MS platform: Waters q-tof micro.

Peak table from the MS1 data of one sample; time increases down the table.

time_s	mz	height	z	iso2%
97	220.168	1.4e3	-	-
97	444.378	1.4e3	1	-
97	193.159	9.8e3	1	-
97	163.149	3.9e3	-	-
97	210.185	3.4e3	-	-
97	222.181	2.8e3	1	-
97	406.293	2.5e3	-	-
97	107.088	2.3e3	-	-
97	133.101	2.1e3	-	-
97	119.086	1.7e3	-	-
97	244.190	1.6e3	-	-
97	211.170	4.4e3	-	-
97	95.086	2.8e3	-	-
97	191.143	2.4e3	-	-
97	198.185	2.2e3	-	-
97	244.192	2.1e3	-	-
97	181.158	1.7e3	-	-
98	282.279	7.9e3	-	-
98	226.180	3.8e3	-	-
98	221.176	7.2e3	-	-
98	147.117	2.2e3	-	-
98	482.323	1.9e3	-	-
98	251.178	1.8e3	-	-
98	426.280	1.4e3	-	-
99	283.281	1.4e3	-	-
99	369.384	2.9e3	1	-
102	391.336	1.6e3	-	-
102	538.389	1.7e3	1	-
103	362.303	4.0e3	-	-
103	408.308	9.0e3	1	4
103	237.149	7.5e3	-	-
103	508.375	6.5e3	1	6
103	266.150	2.9e3	-	-
103	109.102	2.5e3	-	-
103	250.178	9.8e3	1	-
103	431.383	9.1e3	1	5
103	221.175	7.7e3	-	-
103	193.159	6.9e3	1	-
103	181.159	5.8e3	1	-
103	244.190	3.5e3	-	-
103	211.169	3.3e3	1	-
103	173.133	3.1e3	1	-
103	198.186	2.7e3	-	-
103	226.180	2.2e3	-	-
103	222.180	2.2e3	-	-
103	220.168	1.8e3	-	-
103	210.184	1.5e3	-	-
103	209.158	1.5e3	-	-
104	175.149	9.6e3	1	-
104	163.148	6.0e3	1	-
104	227.164	2.3e3	-	-
104	95.085	2.2e3	-	-
104	793.624	1.6e3	-	-
104	133.102	1.5e3	1	-
104	121.101	1.4e3	-	-
104	266.172	5.6e3	-	-
108	104.107	1.6e3	-	-
109	510.393	2.3e3	-	-
111	384.383	3.3e3	1	-
114	591.451	2.6e3	1	12
115	301.214	1.9e3	-	-
116	338.342	2.5e3	-	-
116	379.319	1.5e3	1	-
123	971.565	1.9e3	-	-
124	464.386	1.5e3	-	-
125	284.296	2.5e3	1	-
127	401.342	3.8e3	1	-
127	293.285	3.6e3	1	-
127	275.275	2.1e3	1	-
127	332.293	3.6e3	1	-
128	338.341	2.0e3	-	-
132	336.330	2.0e3	1	-
132	393.290	1.6e3	-	-
132	437.346	2.5e3	-	-
133	319.301	1.4e3	-	-
133	167.034	1.1e4	-	-
133	279.160	7.1e3	1	-
133	71.085	1.5e3	-	-
133	436.342	8.8e3	-	-
134	621.311	7.4e3	1	7
134	659.268	3.9e3	-	-
134	666.367	3.8e3	1	8
134	638.337	1.5e3	1	-
134	679.363	2.0e3	1	17
135	643.295	1.7e3	1	12
136	401.343	1.1e4	1	6
137	129.055	3.5e3	-	-
137	416.374	1.7e3	1	-
137	259.191	1.6e3	-	-
137	111.044	1.5e3	-	-
137	393.298	9.2e3	1	5
137	409.272	4.0e3	1	-
137	371.316	4.2e3	1	7
138	1027.595	3.0e3	1	-
141	746.533	2.4e3	-	-
141	622.446	1.9e3	1	-
143	338.343	3.0e3	-	-
144	298.312	2.3e3	-	-
144	723.536	1.7e3	-	-
145	722.534	3.6e3	-	-
145	494.360	2.4e3	1	-
147	934.640	4.6e3	1	23
148	939.595	2.0e3	1	-
148	748.547	5.7e3	1	-
149	798.566	3.0e3	1	-
149	799.564	2.0e3	-	-
150	772.547	1.4e3	-	-
150	368.427	4.9e3	-	-
152	734.537	2.1e3	-	-
154	401.342	4.4e3	1	5
155	774.565	3.1e3	1	-
155	774.561	3.0e3	1	19
158	822.483	7.4e3	1	27
160	748.548	4.6e3	1	13
161	736.558	2.9e3	1	-
162	736.549	2.7e3	-	-
162	697.657	1.4e3	-	-
162	254.248	3.0e3	-	-
162	268.262	2.3e3	1	-
162	383.398	1.7e3	-	-
163	312.326	6.1e3	-	-
163	240.231	3.2e3	-	-
163	212.201	2.3e3	-	-
163	282.279	2.3e3	-	-
163	149.133	1.4e3	-	-
163	198.185	2.2e3	-	-
163	649.657	1.7e3	-	-
163	170.154	1.5e3	-	-
163	303.305	1.2e4	1	3
163	226.217	2.9e3	-	-
163	156.138	1.5e3	-	-
163	313.331	1.8e3	-	-
163	734.532	1.4e3	-	-
164	184.170	2.0e3	-	-
164	750.561	1.4e3	-	-
165	722.533	9.6e3	1	12
166	762.561	2.7e3	1	-
166	762.573	2.9e3	-	-
167	750.552	1.4e3	-	-
170	776.580	1.6e3	-	-
170	749.552	2.2e3	-	-
171	750.562	5.2e3	1	-
172	647.508	2.1e3	-	-
173	748.549	6.0e3	1	-
173	722.539	1.6e3	-	-
175	650.476	9.0e3	1	11
175	776.570	1.6e3	-	-
176	673.528	3.4e3	-	-
176	674.533	1.5e3	-	-
177	775.565	1.7e3	-	-
177	684.494	1.6e3	-	-
178	676.493	5.9e3	1	-
178	746.539	1.5e3	-	-
179	746.532	1.7e3	1	-
179	852.556	2.3e3	-	-
180	772.545	3.5e3	1	-
180	853.557	1.6e3	-	-
180	566.456	1.7e3	-	-
181	720.517	1.4e3	-	-
182	726.503	1.9e3	-	-
182	752.527	1.7e3	-	-
183	702.507	4.2e3	1	-
183	383.329	3.2e3	1	-
183	736.549	1.8e3	1	-
183	798.563	3.3e3	1	-
185	774.563	6.1e3	1	-
185	775.562	2.8e3	-	-
188	722.534	2.0e3	-	-
189	339.287	1.5e3	1	-
189	774.568	2.4e3	-	-
190	828.554	5.3e3	-	-
190	752.523	5.0e3	1	-
191	623.503	2.5e3	1	-
191	829.557	2.9e3	-	-
191	883.530	1.4e3	-	-
192	854.571	2.7e3	-	-
192	661.525	3.2e3	1	-
193	724.547	3.6e3	-	-
193	729.518	2.1e3	-	-
193	725.549	2.0e3	-	-
193	780.545	1.7e3	-	-
194	664.488	2.4e3	1	15
194	802.532	1.7e3	1	-
194	719.566	1.6e3	-	-
194	664.493	2.1e3	1	17
194	794.592	1.5e3	-	-
194	878.571	1.1e4	1	18
194	708.553	2.0e3	-	-
195	429.373	9.4e3	-	-
195	469.363	4.7e3	1	-
195	430.379	4.5e3	1	-
195	485.339	1.5e3	1	-
196	623.515	1.4e3	-	-
197	658.478	2.2e3	1	-
197	690.508	1.9e3	1	-
197	746.532	2.2e3	1	42
197	818.592	4.0e3	1	-
197	687.542	2.9e3	1	-
197	719.571	2.8e3	-	-
198	700.490	5.0e3	1	-
198	800.570	1.4e3	-	-
199	800.581	2.8e3	-	-
199	756.538	1.9e3	-	-
199	712.526	5.3e3	1	10
200	662.511	4.8e3	1	10
200	714.585	1.4e3	-	-
200	826.536	1.4e3	1	-
201	726.506	1.6e3	-	-
202	788.533	1.9e3	-	-
202	366.373	4.0e3	1	-
202	748.549	2.8e3	-	-
203	772.546	4.4e3	1	28
203	748.557	2.1e3	-	-
203	496.337	1.7e3	1	-
203	690.507	1.6e3	1	-
203	730.532	1.6e3	-	-
203	340.358	6.0e3	-	-
203	788.522	2.0e3	-	-
204	892.526	3.7e3	1	-
204	801.530	2.4e3	-	-
204	702.507	1.1e4	1	15
204	816.493	2.2e3	1	-
204	802.588	1.5e3	1	-
205	876.551	7.2e3	1	20
205	724.491	1.6e3	-	-
205	801.650	1.5e3	1	-
205	774.566	1.4e3	-	-
205	776.518	3.9e3	-	-
205	800.520	3.7e3	-	-
205	623.503	2.3e3	1	-
205	717.550	5.8e3	1	-
205	883.536	1.4e3	1	-
205	750.495	1.4e3	-	-
206	777.524	2.0e3	-	-
206	792.488	1.5e3	1	-
206	776.578	9.2e3	1	-
206	918.542	2.0e3	-	-
206	339.289	1.9e3	-	-
206	663.508	1.4e3	-	-
206	902.569	3.5e3	-	-
206	662.513	4.1e3	-	-
206	649.519	3.8e3	-	-
206	807.556	2.4e3	-	-
206	274.091	1.9e3	-	-
206	505.385	1.8e3	1	-
207	700.572	2.3e3	-	-
207	798.558	2.0e3	1	-
207	903.569	2.3e3	-	-
207	688.527	2.3e3	-	-
207	909.546	1.7e3	-	-
207	842.510	6.2e3	1	33
207	750.504	4.5e3	1	23
207	894.526	2.4e3	1	-
207	700.524	2.0e3	-	-
207	1175.705	1.8e3	1	-
207	766.476	1.5e3	-	-
207	758.565	1.5e3	-	-
207	807.571	2.8e3	-	-
207	862.615	2.4e3	1	-
207	736.579	2.2e3	-	-
207	383.329	2.1e3	-	-
207	803.538	1.5e3	-	-
207	1153.721	8.9e3	1	27
207	722.567	2.4e3	1	-
207	650.522	1.8e3	-	-
207	689.527	1.4e3	-	-
209	708.549	2.5e3	1	-
209	714.586	2.0e3	1	-
209	762.562	2.7e3	-	-
209	766.534	3.5e3	-	-
210	732.551	1.4e3	-	-
210	703.514	1.5e3	-	-
210	807.568	1.5e3	-	-
210	756.541	2.1e3	-	-
210	721.583	1.5e3	1	-
211	792.551	4.8e3	1	15
211	717.529	1.9e3	-	-
211	690.504	1.5e3	1	-
212	750.562	8.8e3	1	-
212	690.511	1.5e3	-	-
212	776.586	2.0e3	1	38
212	772.552	1.9e3	-	-
212	818.507	2.1e3	-	-
212	765.516	5.3e3	-	-
212	814.530	2.3e3	1	-
212	760.554	2.2e3	-	-
212	766.503	2.1e3	-	-
213	764.553	2.6e3	-	-
213	812.525	1.0e4	1	-
213	768.481	3.8e3	1	-
213	778.529	1.9e3	-	-
213	736.493	1.6e3	1	-
213	716.467	9.8e3	1	16
213	736.568	1.8e3	1	-
214	868.528	6.3e3	1	34
214	734.564	1.8e3	-	-
214	920.542	2.6e3	1	-
214	792.491	2.5e3	-	-
214	828.547	2.3e3	1	-
214	844.517	1.5e3	-	-
215	716.525	5.5e3	-	-
215	681.511	3.2e3	1	-
215	776.524	7.9e3	1	-
215	838.539	2.9e3	1	-
215	742.538	8.5e3	1	-
215	794.494	3.0e3	-	-
215	791.532	2.5e3	-	-
215	738.512	1.6e3	-	-
215	743.482	4.1e3	1	16
216	810.514	1.4e3	-	-
216	876.561	1.2e4	1	-
216	739.517	1.2e4	1	18
216	764.550	3.5e3	1	-
216	650.514	7.5e3	-	-
216	881.517	4.7e3	1	21
216	683.548	1.4e3	-	-
216	742.480	7.5e3	-	-
216	906.609	1.9e3	-	-
216	857.515	1.7e3	-	-
216	809.517	2.1e3	-	-
216	906.593	2.0e3	-	-
217	602.516	1.6e3	-	-
217	531.409	1.4e3	1	-
217	784.577	1.5e3	1	-
217	878.569	6.1e3	1	-
217	490.461	1.4e3	-	-
218	768.555	4.4e3	1	-
218	818.515	3.0e3	1	-
218	829.546	1.8e3	-	-
218	802.538	1.0e4	1	-
218	339.291	3.8e3	-	-
218	923.503	2.4e3	-	-
218	928.593	4.7e3	1	-
218	930.609	2.3e3	-	-
218	581.309	2.1e3	1	-
218	929.511	1.4e3	-	-
219	911.566	7.2e3	1	-
219	809.582	3.7e3	-	-
219	784.563	1.4e3	-	-
219	880.585	6.2e3	1	-
219	255.212	1.5e3	-	-
220	109.065	7.7e3	1	-
220	97.065	7.1e3	-	-
220	386.556	5.4e3	-	-
220	805.555	3.1e3	-	-
220	385.926	2.4e3	-	-
220	686.507	2.0e3	-	-
220	1155.741	5.7e3	1	20
220	734.560	5.3e3	-	-
220	738.517	2.2e3	-	-
220	423.308	1.4e3	1	-
220	834.531	2.5e3	-	-
220	241.196	1.5e3	-	-
220	791.668	3.9e3	1	15
220	790.567	3.0e3	-	-
220	837.529	1.7e3	-	-
220	805.560	3.6e3	-	-
220	523.471	3.0e3	1	-
220	719.564	1.7e3	1	-
221	763.510	3.2e3	1	-
221	549.488	1.0e4	1	8
221	738.546	1.5e3	-	-
221	834.518	1.6e3	-	-
221	878.585	3.0e3	-	-
221	790.581	2.1e3	-	-
221	769.553	2.2e3	-	-
221	791.565	1.7e3	-	-
222	776.522	1.4e3	-	-
222	723.542	7.2e3	-	-
222	878.574	5.9e3	1	-
223	742.478	5.2e3	1	34
223	894.543	1.4e3	1	-
223	762.498	1.7e3	-	-
223	770.499	3.0e3	1	-
223	870.522	2.0e3	-	-
223	819.507	2.1e3	-	-
223	729.529	2.2e3	-	-
223	788.594	1.7e3	-	-
223	895.563	1.4e3	-	-
223	837.504	1.4e3	-	-
223	884.540	1.4e3	-	-
224	747.518	2.3e3	1	-
224	612.558	1.8e3	-	-
224	871.528	1.4e3	-	-
224	716.523	8.1e3	1	-
224	769.499	7.6e3	-	-
224	708.552	3.3e3	1	-
224	750.548	1.8e3	-	-
224	790.548	4.3e3	-	-
224	896.544	3.2e3	1	-
224	864.625	1.6e3	-	-
225	861.551	9.2e3	1	20
225	845.530	4.4e3	-	-
225	738.535	2.8e3	-	-
225	654.533	1.8e3	-	-
225	883.530	2.4e3	-	-
225	835.612	1.4e3	-	-
225	728.527	2.9e3	-	-
225	712.494	2.4e3	1	-
225	844.528	8.9e3	-	-
